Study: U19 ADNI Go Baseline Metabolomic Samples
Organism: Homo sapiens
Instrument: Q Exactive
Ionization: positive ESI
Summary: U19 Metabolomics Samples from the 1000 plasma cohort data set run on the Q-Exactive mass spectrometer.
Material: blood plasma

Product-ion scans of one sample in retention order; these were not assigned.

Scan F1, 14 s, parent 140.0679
82.9453 [999]
80.9483 [999]
140.0679 [172]
74.0969 [109]
95.0606 [35]

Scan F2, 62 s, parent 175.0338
125.0024 [999]
106.9921 [748]
128.9507 [719]
158.0024 [359]
146.9611 [310]
135.9451 [264]
97.0077 [238]
175.0339 [238]
151.9371 [144]
55.9351 [143]
88.9687 [136]
78.9975 [115]
130.0652 [105]
166.0287 [93]
133.9270 [80]
107.9506 [78]
148.0180 [69]
70.0657 [63]
92.9006 [60]
125.9608 [59]
158.9607 [59]
158.0596 [47]
172.8808 [42]
91.8850 [41]

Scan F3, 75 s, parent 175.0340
125.0024 [999]
106.9920 [766]
128.9506 [590]
158.0026 [395]
175.0337 [364]
146.9611 [314]
97.0078 [249]
135.9451 [236]
55.9351 [159]
88.9688 [126]
148.0183 [125]
146.0598 [99]
126.9556 [77]
107.9505 [67]
158.9610 [61]
78.9974 [61]
151.9369 [60]
153.9560 [59]
147.0630 [45]
131.0788 [43]
70.9584 [42]
162.0101 [40]
52.9634 [36]

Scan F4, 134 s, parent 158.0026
125.0024 [999]
106.9921 [895]
128.9506 [561]
113.9637 [501]
97.0079 [463]
55.9351 [332]
135.9451 [297]
146.9610 [199]
78.9975 [184]
131.9741 [165]
72.9376 [135]
107.9506 [117]
90.9480 [115]
153.9556 [88]
88.9687 [85]
125.9609 [79]
111.9683 [64]
90.9770 [63]
114.9715 [42]
72.0813 [42]
89.9402 [39]
70.9584 [37]
158.0026 [34]
141.9585 [31]
73.9455 [29]
148.0182 [28]
98.0968 [27]
130.0078 [26]

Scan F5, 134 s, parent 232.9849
232.9849 [999]
153.0283 [954]
125.9358 [141]
154.0317 [90]
164.9201 [77]
113.9635 [48]
199.0959 [40]
88.0221 [38]
182.1741 [37]
121.9504 [36]
224.8564 [35]
75.8819 [35]
96.0438 [34]
78.0635 [34]
81.0703 [31]

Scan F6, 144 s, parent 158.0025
125.0024 [999]
106.9920 [925]
128.9506 [512]
113.9637 [510]
97.0078 [474]
55.9351 [416]
135.9451 [250]
146.9610 [207]
78.9975 [188]
90.9769 [170]
131.9741 [168]
90.9480 [145]
72.9376 [132]
88.9688 [128]
107.9505 [106]
125.9607 [79]
72.0813 [75]
153.9555 [72]
111.9684 [56]
70.9584 [43]
98.0967 [34]
158.0029 [32]
141.9582 [29]
130.0079 [28]
114.9715 [28]
108.9584 [27]
105.9350 [26]
141.1386 [24]
70.0657 [23]
129.9790 [22]
56.9429 [20]

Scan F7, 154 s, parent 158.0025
125.0024 [999]
106.9920 [970]
97.0078 [544]
128.9506 [530]
113.9637 [489]
55.9351 [339]
90.9769 [225]
135.9452 [215]
78.9975 [189]
131.9741 [159]
146.9609 [155]
107.9505 [136]
72.9376 [130]
90.9481 [125]
72.0813 [102]
88.9688 [93]
125.9609 [89]
153.9560 [58]
111.9687 [48]
141.9585 [48]
70.0657 [43]
98.0967 [41]
141.1386 [40]
70.9585 [36]
95.0860 [30]
105.9350 [29]
149.9845 [29]
89.9403 [28]
107.9955 [25]
115.9795 [24]
86.0969 [23]
130.0079 [22]
112.0757 [22]
60.9871 [22]
123.9454 [20]

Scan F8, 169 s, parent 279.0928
279.0927 [999]
80.9482 [311]
219.0563 [194]
82.9453 [138]
90.9770 [89]
149.0230 [64]
220.0602 [49]
164.9203 [38]
120.0803 [31]
178.0803 [29]
209.8961 [27]
144.9272 [26]
123.9143 [24]
72.9342 [22]
63.9742 [21]
67.0884 [21]

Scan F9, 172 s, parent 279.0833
80.9482 [999]
219.0564 [779]
149.0232 [323]
82.9453 [321]
90.9770 [254]
261.0727 [172]
221.0820 [89]
96.9220 [88]
195.1970 [85]
108.8975 [84]
144.9271 [81]
152.1731 [81]
238.1815 [79]

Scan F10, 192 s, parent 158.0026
125.0024 [999]
106.9921 [770]
97.0079 [552]
90.9770 [462]
113.9637 [399]
128.9506 [342]
55.9351 [190]
78.9975 [185]
135.9451 [164]
131.9741 [158]
72.0813 [151]
98.0967 [115]
72.9376 [113]
146.9609 [104]
107.9505 [84]
88.9688 [70]
153.9556 [60]
90.9480 [57]
125.9610 [51]
70.0657 [50]
148.0180 [40]
141.1383 [31]
149.9846 [30]
100.1123 [28]
73.9453 [28]
111.9683 [25]
141.9586 [24]
112.1118 [24]
112.0757 [24]
114.0912 [20]

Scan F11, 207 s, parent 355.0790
90.9770 [999]
220.9343 [520]
288.9212 [228]
82.9453 [213]
80.9482 [164]
355.0791 [132]
242.9540 [98]
218.9191 [79]
217.0632 [70]
308.8993 [69]
290.7314 [69]
105.0695 [61]
99.9129 [58]
235.0826 [56]
122.0224 [52]
61.9844 [50]

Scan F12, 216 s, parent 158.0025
125.0024 [999]
106.9921 [872]
90.9770 [781]
97.0079 [531]
128.9506 [352]
113.9637 [302]
72.0813 [222]
55.9351 [175]
78.9974 [173]
98.0967 [160]
135.9450 [144]
131.9740 [143]
146.9610 [118]
90.9480 [92]
88.9688 [70]
72.9377 [70]
111.9685 [59]
141.1384 [49]
70.0655 [45]
125.9606 [40]
56.0500 [40]
114.0913 [38]
95.0860 [38]
97.0651 [34]
100.1124 [29]
107.9506 [29]
60.0451 [28]
113.0751 [28]
130.0074 [28]
79.0571 [25]
135.0383 [25]
64.0281 [25]
64.9187 [24]
99.1045 [23]

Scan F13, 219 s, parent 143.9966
100.1123 [999]
84.9601 [428]
121.9661 [342]
114.1151 [263]
72.0813 [162]
120.0235 [124]
103.9557 [87]
102.9704 [80]
62.9297 [45]
116.9719 [31]
98.0967 [28]
115.1185 [28]
97.0078 [27]
120.9808 [25]
58.0657 [24]
85.0764 [24]
122.0192 [23]
98.0604 [23]
86.0967 [23]
101.1155 [21]

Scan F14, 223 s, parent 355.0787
117.0423 [999]
259.9981 [273]
186.0633 [239]
118.0456 [183]
355.0789 [127]
261.0015 [107]
311.0890 [93]
198.9642 [87]
187.0668 [77]
234.0188 [77]
278.0088 [61]
261.9934 [60]
62.9824 [53]
279.0115 [33]
235.0225 [30]
118.0391 [24]
90.9769 [21]

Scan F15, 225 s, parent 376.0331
256.0008 [999]
62.9823 [765]
193.0218 [261]
208.0453 [239]
169.0495 [142]
257.0044 [116]
192.0390 [99]
216.0083 [63]
148.9253 [54]
257.9968 [38]
71.9827 [38]
77.9694 [36]
274.0120 [24]
209.0493 [20]

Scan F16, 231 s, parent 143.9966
100.1123 [999]
121.9661 [439]
84.9601 [346]
114.1152 [239]
72.0813 [184]
120.0236 [103]
103.9557 [98]
102.9705 [76]
62.9297 [57]
98.0967 [42]
101.1157 [36]
97.0078 [30]
115.1186 [30]
98.0605 [24]
122.0193 [24]
85.0764 [24]
58.0658 [23]
79.0184 [22]
116.9719 [20]

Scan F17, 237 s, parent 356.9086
90.9770 [999]
220.9341 [473]
288.9211 [155]
80.9482 [103]
96.9219 [77]
251.9883 [58]
208.9924 [52]
82.9452 [51]
106.8768 [47]
149.8776 [45]
120.9075 [44]

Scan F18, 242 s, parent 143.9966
100.1123 [999]
121.9661 [506]
84.9600 [353]
114.1152 [216]
72.0813 [147]
103.9557 [141]
120.0235 [121]
62.9297 [81]
102.9704 [43]
101.1156 [36]
97.0079 [34]
98.0966 [30]
85.0764 [30]
58.0658 [26]
98.0602 [25]
116.9717 [21]

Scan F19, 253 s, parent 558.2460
142.9382 [999]
59.0498 [303]
117.0910 [130]
336.2918 [72]
344.3616 [71]
90.9769 [65]
323.9948 [63]
238.7926 [61]
172.1061 [58]
99.8943 [54]
75.9376 [53]
61.0513 [46]
54.0145 [44]

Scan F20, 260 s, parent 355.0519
90.9769 [999]
220.9340 [466]
82.9453 [319]
287.0652 [261]
288.9213 [213]
80.9483 [155]
308.8991 [107]
158.9639 [72]
89.0600 [70]
246.1585 [46]
310.9320 [45]
201.0081 [44]

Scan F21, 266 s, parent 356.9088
90.9770 [999]
220.9341 [608]
288.9216 [212]
80.9484 [93]
199.9130 [59]
354.2947 [54]
332.7172 [51]
95.0339 [51]
73.0752 [49]
197.1609 [48]
73.0803 [42]

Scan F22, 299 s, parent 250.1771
250.1773 [999]
80.9483 [345]
90.9770 [241]
226.9224 [78]
215.0942 [72]
156.1518 [71]
124.0015 [67]
183.2143 [65]
75.9067 [65]
81.0533 [61]
195.0151 [60]
101.0144 [59]
137.1480 [57]
105.0497 [56]
103.0070 [53]

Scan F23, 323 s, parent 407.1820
407.1819 [999]
90.9770 [167]
80.9482 [35]
220.9341 [34]
82.9453 [26]
382.1512 [24]
211.9408 [22]
155.9836 [19]
223.7923 [18]
65.9329 [16]
96.9039 [15]
59.9372 [14]

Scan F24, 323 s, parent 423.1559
90.9770 [999]
220.9341 [418]
82.9452 [299]
80.9482 [263]
288.9209 [231]
158.9636 [115]
258.8940 [105]
226.9508 [104]
289.1743 [87]
218.9189 [83]
91.8884 [68]
343.2954 [49]
227.7359 [48]
74.8864 [47]
64.9780 [44]
74.0661 [35]

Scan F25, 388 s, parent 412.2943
376.3177 [999]
90.9770 [357]
377.3213 [264]
80.9483 [180]
82.9454 [99]
158.9639 [83]
412.2939 [76]
140.0680 [68]
218.9194 [67]
202.0328 [51]
373.9962 [46]
250.1152 [41]
159.2014 [40]
289.0448 [39]
77.1130 [38]
268.1606 [38]
90.0064 [37]
190.9459 [37]

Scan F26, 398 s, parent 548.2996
119.0855 [999]
133.0647 [116]
120.0890 [101]
90.9771 [59]
216.9222 [48]
80.9482 [44]
82.9453 [44]
263.1272 [43]
111.0442 [41]
135.0805 [38]
140.0679 [36]
226.9507 [33]
158.9636 [30]
69.0339 [29]
64.9780 [28]
286.6862 [23]
333.9071 [22]
69.9791 [21]
176.9616 [21]
415.3064 [21]

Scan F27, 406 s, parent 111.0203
88.0046 [999]
87.0044 [983]
97.0098 [482]
89.0023 [363]
98.0075 [260]
96.0096 [93]
72.9376 [39]
69.0453 [34]
70.0656 [31]
106.0151 [29]
83.0609 [27]
90.9480 [26]
78.9993 [25]
93.0452 [25]
70.0292 [25]

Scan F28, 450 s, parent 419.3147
149.0230 [999]
71.0860 [639]
85.1015 [423]
57.0705 [373]
150.0264 [72]
357.2621 [57]
398.1611 [51]
367.4458 [50]
327.9005 [50]
358.0494 [47]
371.1137 [45]
370.0278 [44]
76.8786 [39]

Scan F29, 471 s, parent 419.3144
149.0231 [999]
71.0861 [607]
85.1015 [306]
57.0706 [263]
150.0264 [97]
72.0895 [38]

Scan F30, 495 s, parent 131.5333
88.0046 [999]
89.0023 [488]
97.0097 [470]
115.9640 [469]
98.0074 [233]
117.9594 [205]
100.0140 [55]
116.9718 [51]
111.0203 [45]
78.9993 [31]
112.0179 [31]
118.9672 [24]
90.0010 [24]
